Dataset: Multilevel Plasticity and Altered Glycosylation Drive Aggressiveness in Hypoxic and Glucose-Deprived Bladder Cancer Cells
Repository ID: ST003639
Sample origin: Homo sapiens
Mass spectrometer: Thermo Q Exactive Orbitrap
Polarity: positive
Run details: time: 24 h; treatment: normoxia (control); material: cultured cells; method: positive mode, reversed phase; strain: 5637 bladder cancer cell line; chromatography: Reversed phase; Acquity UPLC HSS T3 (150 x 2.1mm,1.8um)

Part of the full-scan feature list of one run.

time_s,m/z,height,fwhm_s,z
417,114.0592,7.3e4,145,-
417,408.2575,6.6e4,21,-
417,162.0994,5.7e4,10,-
418,99.0142,2.0e5,31,-
418,249.1832,1.7e5,12,-
418,191.1794,1.4e5,9,-
418,148.9770,1.1e5,31,-
418,244.2270,1.1e5,12,-
418,219.1128,9.8e4,37,-
418,112.0066,9.0e4,80,-
418,274.6248,7.8e4,11,-
418,302.9138,6.8e4,20,-
418,272.9198,6.8e4,19,-
418,163.9906,6.3e4,14,-
419,108.0009,7.5e4,9,-
419,385.9022,6.3e4,8,-
419,149.0293,6.0e4,8,-
419,99.0445,5.6e4,11,-
421,198.9784,1.5e5,197,-
421,158.9861,9.2e4,194,-
421,295.9684,8.6e4,177,-
421,167.0703,8.1e4,43,-
421,143.0492,7.4e4,41,-
421,126.0241,7.4e4,85,-
421,79.0188,5.9e4,31,-
421,156.0107,5.0e4,8,-
422,247.5959,1.0e5,5,-
422,190.9793,1.0e5,298,-
422,111.0099,6.0e4,10,-
422,273.9549,5.9e4,27,-
423,156.9908,2.3e5,189,-
423,432.2379,1.7e5,11,-
423,90.0090,1.6e5,9,-
423,138.0628,1.1e5,178,-
423,126.0055,1.0e5,191,-
423,216.1747,7.6e4,105,-
423,209.0597,7.1e4,8,-
423,129.0548,6.1e4,15,-
423,125.9912,5.8e4,15,-
424,266.6390,1.7e5,15,-
424,102.5330,1.5e5,176,-
424,136.0383,1.2e5,18,-
424,231.1590,9.5e4,8,-
424,127.9824,7.7e4,66,-
424,113.9696,7.0e4,17,-
424,221.1900,6.2e4,23,-
424,149.0293,6.1e4,6,-
426,95.0444,3.2e5,315,-
426,208.0394,2.6e5,264,-
426,138.0279,1.2e5,392,-
426,134.0967,8.4e4,537,-
426,131.0857,6.7e4,41,-
426,247.2055,6.2e4,13,-
426,134.0603,6.2e4,12,-
426,191.0226,5.2e4,14,-
427,136.0642,2.2e5,57,-
427,112.0183,1.8e5,185,-
427,184.9857,1.8e5,197,-
427,156.1383,9.6e4,239,-
427,117.0913,8.3e4,130,-
427,211.0390,6.0e4,9,-
428,136.0163,2.1e5,60,-
428,97.5343,8.5e4,38,-
428,90.0749,8.3e4,124,-
428,143.0107,8.3e4,116,-
428,148.9771,8.1e4,18,-
428,114.1241,7.3e4,122,-
428,192.9763,6.9e4,46,-
428,179.1430,6.1e4,83,-
428,183.1379,5.9e4,11,-
428,154.9775,5.1e4,12,-
430,116.0531,8.1e4,18,-
430,215.1641,5.3e4,6,-
431,315.1220,2.3e5,8,-
431,321.1305,1.9e5,6,-
431,135.0442,1.8e5,19,-
431,332.1489,1.1e5,8,-
431,205.1588,6.1e4,10,-
431,248.9003,4.9e4,6,-
432,353.0783,1.1e5,6,-
432,148.1121,6.5e4,97,-
432,147.0917,5.6e4,19,-
433,120.5278,2.5e5,146,-
433,91.0548,7.4e4,22,-
433,203.1794,6.2e4,8,-
433,149.0293,6.2e4,27,-
433,135.1017,6.1e4,13,-
433,113.9704,6.1e4,61,-
433,177.0911,6.0e4,62,-
433,235.2055,5.4e4,9,-
435,139.9879,3.3e5,286,-
435,204.0002,1.3e5,96,-
435,211.1693,6.1e4,18,-
435,176.1351,5.5e4,37,-
436,180.0444,9.9e4,146,-
436,108.0009,6.3e4,7,-
436,174.0662,6.2e4,8,-
436,318.1180,5.6e4,40,-
436,103.9559,4.8e4,10,-
437,72.0452,1.5e5,373,-
437,324.2168,7.0e4,113,-
437,211.1329,6.8e4,129,-
439,161.1325,2.5e5,221,-
439,526.2931,1.4e5,6,-
439,254.2113,1.4e5,9,-
439,275.1407,1.3e5,8,-
439,400.2714,1.3e5,113,-
439,83.0862,6.4e4,97,-
439,514.4833,6.3e4,8,-
439,125.9815,6.0e4,23,-
439,149.0173,5.7e4,50,-
439,102.0308,5.2e4,18,-
439,232.9283,5.0e4,10,-
440,201.1638,3.4e5,10,-
440,156.9840,1.3e5,197,-
440,90.0090,1.0e5,30,-
440,342.3364,9.5e4,6,-
440,80.0253,8.1e4,155,-
440,145.1011,7.1e4,10,-
440,159.1169,7.0e4,57,-
440,168.0103,6.5e4,8,-
440,103.0951,6.4e4,89,-
440,168.1383,5.9e4,93,-
440,158.5829,5.6e4,5,-
440,111.0099,4.7e4,17,-
441,502.2925,1.8e5,6,-
441,90.0920,1.1e5,195,-
441,178.1590,1.0e5,17,-
442,354.2848,1.7e5,8,-
442,408.2928,1.4e5,5,-
442,295.1517,1.4e5,8,-
442,568.3395,1.1e5,6,-
442,290.1959,9.8e4,7,-
444,309.1256,3.8e5,8,-
444,293.1534,3.2e5,8,-
444,520.3397,2.7e5,8,1
444,273.1694,2.6e5,8,-
444,223.0636,1.6e5,7,-
444,308.1288,1.5e5,7,-
444,252.1269,1.3e5,7,-
444,250.1293,1.2e5,5,-
444,277.1758,1.1e5,7,-
444,171.1020,5.7e4,9,-
445,544.3396,1.5e5,6,-
445,279.6468,1.3e5,8,-
445,297.0821,8.1e4,5,-
445,192.0619,7.0e4,107,-
445,291.6467,6.8e4,5,-
445,166.9549,5.4e4,10,-
445,207.1591,5.2e4,17,-
446,466.3291,1.3e5,9,-
446,197.1537,1.1e5,73,-
446,118.0473,8.5e4,107,-
448,136.0653,1.3e5,6,-
448,233.2111,7.5e4,6,-
448,272.9342,6.9e4,66,-
448,165.0674,5.5e4,12,-
448,81.0535,5.4e4,23,-
448,205.1587,5.3e4,13,-
449,253.1797,3.1e5,8,-
449,271.0964,1.5e5,5,-
449,111.5412,1.2e5,195,-
449,314.3415,1.0e5,5,-
449,197.1173,6.6e4,6,-
450,110.5221,3.4e5,10,-
450,277.2372,2.7e5,8,-
450,374.3628,2.5e5,9,1
450,294.2638,1.9e5,8,-
450,195.0199,7.8e4,155,-
450,328.9359,5.5e4,22,-
450,221.1900,5.3e4,29,-
450,611.1835,4.9e4,12,-
451,129.0528,7.6e4,124,-
451,166.0645,7.4e4,48,-
453,136.0045,1.2e5,32,-
453,368.3523,6.0e4,5,-
453,162.0995,5.6e4,24,-
454,399.7696,2.3e5,110,-
454,267.6468,1.7e5,5,-
454,141.9833,1.6e5,280,-
454,437.1932,1.4e5,7,-
454,508.3398,1.2e5,5,-
454,225.1095,9.3e4,156,-
454,153.0545,5.4e4,25,-
455,288.1601,1.1e5,5,-
455,219.1955,8.0e4,7,-
455,296.1462,7.4e4,5,-
455,123.0490,6.6e4,31,-
455,223.1692,5.7e4,20,-
455,155.0418,4.3e4,11,-
457,109.0845,7.5e4,110,-
457,149.0718,5.6e4,39,-
457,114.0875,5.2e4,51,-
457,155.5048,4.9e4,18,-
458,157.0835,1.5e5,125,-
458,356.3520,8.0e4,5,-
458,211.1693,7.3e4,55,-
458,174.9534,6.0e4,5,-
458,219.1128,5.8e4,16,-
458,136.0298,5.5e4,11,-
